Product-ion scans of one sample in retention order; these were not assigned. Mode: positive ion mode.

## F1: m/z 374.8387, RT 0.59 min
164.916 <1.000>
166.913 <0.051>
180.890 <0.197>
306.850 <0.181>

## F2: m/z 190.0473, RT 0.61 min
128.100 <1.000>
129.104 <0.124>
188.124 <0.300>

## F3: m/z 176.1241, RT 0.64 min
85.019 <0.365>
89.014 <1.000>
89.052 <0.102>
96.036 <0.087>
114.048 <0.458>
116.100 <0.220>
117.048 <0.452>
128.100 <0.237>
174.108 <0.371>
176.124 <0.860>

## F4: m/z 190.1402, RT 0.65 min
81.024 <0.132>
85.019 <0.187>
85.056 <1.000>
89.014 <0.154>
98.088 <0.150>
99.036 <0.514>
128.100 <0.541>
144.133 <0.614>
188.124 <0.187>
190.140 <0.641>

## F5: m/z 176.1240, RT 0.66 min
84.071 <0.112>
85.019 <0.420>
89.014 <0.966>
96.036 <0.120>
114.048 <0.633>
116.100 <0.245>
117.048 <0.537>
128.100 <0.313>
174.108 <0.300>
176.124 <1.000>

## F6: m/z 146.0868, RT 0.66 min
82.056 <0.104>
84.036 <0.257>
84.071 <0.213>
86.051 <0.262>
87.034 <0.175>
100.068 <0.056>
128.064 <0.088>
144.097 <1.000>
146.088 <0.052>

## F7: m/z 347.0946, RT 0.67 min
127.033 <0.089>
143.014 <0.087>
155.013 <0.113>
167.012 <0.101>
170.994 <0.095>
189.005 <0.091>
200.976 <0.083>
203.048 <0.336>
329.081 <0.087>
347.096 <1.000>

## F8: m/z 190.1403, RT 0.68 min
84.950 <0.196>
85.019 <0.234>
85.056 <1.000>
98.088 <0.299>
99.037 <0.492>
128.101 <0.599>
144.132 <0.505>
148.070 <0.194>
188.124 <0.288>
190.139 <0.542>

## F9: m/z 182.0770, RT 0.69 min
91.045 <1.000>
95.040 <0.481>
107.041 <0.263>
116.024 <0.217>
119.042 <0.599>
121.082 <0.297>
123.038 <0.414>
136.069 <0.580>
163.094 <0.186>
180.098 <0.123>

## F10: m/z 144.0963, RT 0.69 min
82.054 <0.044>
84.071 <0.115>
84.950 <0.104>
86.051 <0.062>
98.968 <0.056>
113.001 <0.042>
128.065 <0.076>
131.011 <0.067>
134.090 <0.063>
144.096 <1.000>

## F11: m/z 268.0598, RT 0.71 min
136.057 <0.163>
137.040 <0.167>
143.041 <1.000>
144.044 <0.071>
164.990 <0.069>
190.985 <0.120>
191.987 <0.065>
192.984 <0.071>
219.982 <0.069>
220.978 <0.086>

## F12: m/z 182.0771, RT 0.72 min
91.045 <0.925>
95.040 <0.343>
107.019 <0.234>
116.023 <1.000>
119.042 <0.580>
121.081 <0.181>
123.038 <0.358>
125.030 <0.294>
136.069 <0.414>
163.095 <0.151>

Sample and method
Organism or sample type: Kyphosus cinerascens
Instrument: maXis
Preparation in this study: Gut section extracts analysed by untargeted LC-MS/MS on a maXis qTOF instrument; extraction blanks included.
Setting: wild-caught
Treatment: wild diet
Material: gut (foregut or midgut)
Data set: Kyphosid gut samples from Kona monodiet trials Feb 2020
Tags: fish, seaweed, digestion, metabolomics
Accession: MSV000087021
